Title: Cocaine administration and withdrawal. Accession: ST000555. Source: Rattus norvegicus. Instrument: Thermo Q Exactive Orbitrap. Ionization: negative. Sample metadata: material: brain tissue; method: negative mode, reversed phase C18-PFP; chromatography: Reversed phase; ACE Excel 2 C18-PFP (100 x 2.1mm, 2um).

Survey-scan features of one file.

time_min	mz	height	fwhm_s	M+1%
6.06	842.6	9.6e3	6	-
6.06	711.5	9.0e3	5	62
6.06	934.7	8.0e3	5	-
6.06	678.7	7.3e3	2	-
6.06	763.6	6.8e3	7	-
6.06	397.3	6.1e3	6	-
6.07	639.2	3.0e4	7	-
6.07	621.7	2.1e4	25	-
6.07	933.4	1.9e4	5	-
6.07	731.6	1.0e4	5	-
6.07	477.5	9.9e3	5	-
6.07	947.7	8.1e3	2	-
6.07	707.5	7.6e3	3	-
6.07	952.3	7.0e3	3	-
6.07	390.8	6.6e3	3	-
6.07	388.9	6.4e3	4	-
6.07	642.0	6.3e3	6	-
6.07	424.6	6.2e3	8	-
6.07	939.3	6.0e3	3	-
6.07	488.6	5.9e3	3	-
6.07	919.2	5.8e3	3	-
6.07	723.5	5.5e3	8	-
6.07	553.6	5.3e3	5	-
6.08	649.7	1.4e4	17	-
6.08	267.3	1.4e4	2	-
6.08	829.6	1.4e4	9	-
6.08	396.4	1.0e4	3	-
6.08	927.2	8.4e3	7	-
6.08	537.6	8.1e3	5	-
6.08	870.1	3.7e4	6	-
6.08	393.2	2.7e4	3	-
6.08	774.7	1.4e4	10	-
6.08	675.6	1.3e4	6	-
6.08	151.1	7.9e3	3	-
6.08	520.6	7.6e3	7	-
6.08	983.7	7.5e3	5	-
6.08	841.6	7.2e3	7	-
6.08	981.0	6.9e3	5	-
6.08	407.3	6.3e3	6	-
6.08	531.6	5.6e3	6	-
6.09	917.2	1.7e4	6	-
6.09	269.3	1.5e4	6	-
6.09	360.4	1.0e4	5	-
6.09	979.4	9.9e3	2	-
6.09	609.2	8.6e3	7	-
6.09	158.1	8.2e3	5	-
6.09	907.0	7.7e3	5	-
6.09	657.7	6.9e3	6	-
6.09	920.6	5.9e3	4	-
6.09	993.1	5.9e3	3	-
6.10	825.6	2.7e4	7	-
6.10	836.3	2.4e4	14	52
6.10	892.2	1.5e4	3	-
6.10	924.4	1.5e4	10	77
6.10	394.1	1.2e4	6	-
6.10	640.1	1.0e4	4	-
6.10	929.4	9.7e3	6	-
6.10	799.8	9.6e3	8	-
6.10	807.2	8.9e3	3	-
6.10	698.5	8.8e3	3	-
6.10	391.3	7.9e3	3	-
6.10	562.8	7.2e3	6	-
6.10	310.5	6.6e3	5	-
6.10	594.2	6.0e3	3	-
6.10	770.9	5.8e3	6	-
6.10	416.3	5.6e3	2	-
6.11	392.4	2.3e4	8	-
6.11	670.6	1.7e4	4	57
6.11	650.7	1.5e4	2	47
6.11	630.7	1.5e4	12	-
6.11	783.7	1.4e4	5	-
6.11	406.4	1.4e4	4	-
6.11	742.7	1.0e4	4	49
6.11	961.2	9.1e3	8	-
6.11	591.9	8.5e3	2	-
6.11	527.4	8.2e3	2	42
6.11	947.1	8.0e3	5	-
6.11	971.3	6.8e3	2	-
6.11	433.4	6.5e3	9	-
6.11	937.3	6.1e3	3	-
6.11	141.0	5.8e3	2	-
6.11	462.5	5.6e3	6	-
6.11	429.1	5.2e3	6	-
6.11	658.7	3.1e4	22	-
6.11	905.4	1.4e4	4	-
6.11	926.4	1.1e4	3	-
6.11	973.9	1.0e4	4	-
6.11	950.0	7.8e3	7	-
6.11	641.5	7.7e3	11	-
6.11	704.7	7.7e3	3	-
6.11	922.8	7.3e3	4	-
6.12	798.8	1.4e4	8	-
6.12	693.5	1.4e4	2	-
6.12	913.3	1.3e4	4	-
6.12	828.7	1.2e4	4	-
6.12	682.7	8.8e3	8	-
6.12	652.9	7.0e3	6	-
6.12	793.6	6.8e3	10	-
6.12	978.0	6.5e3	8	-
6.12	506.7	6.5e3	5	-
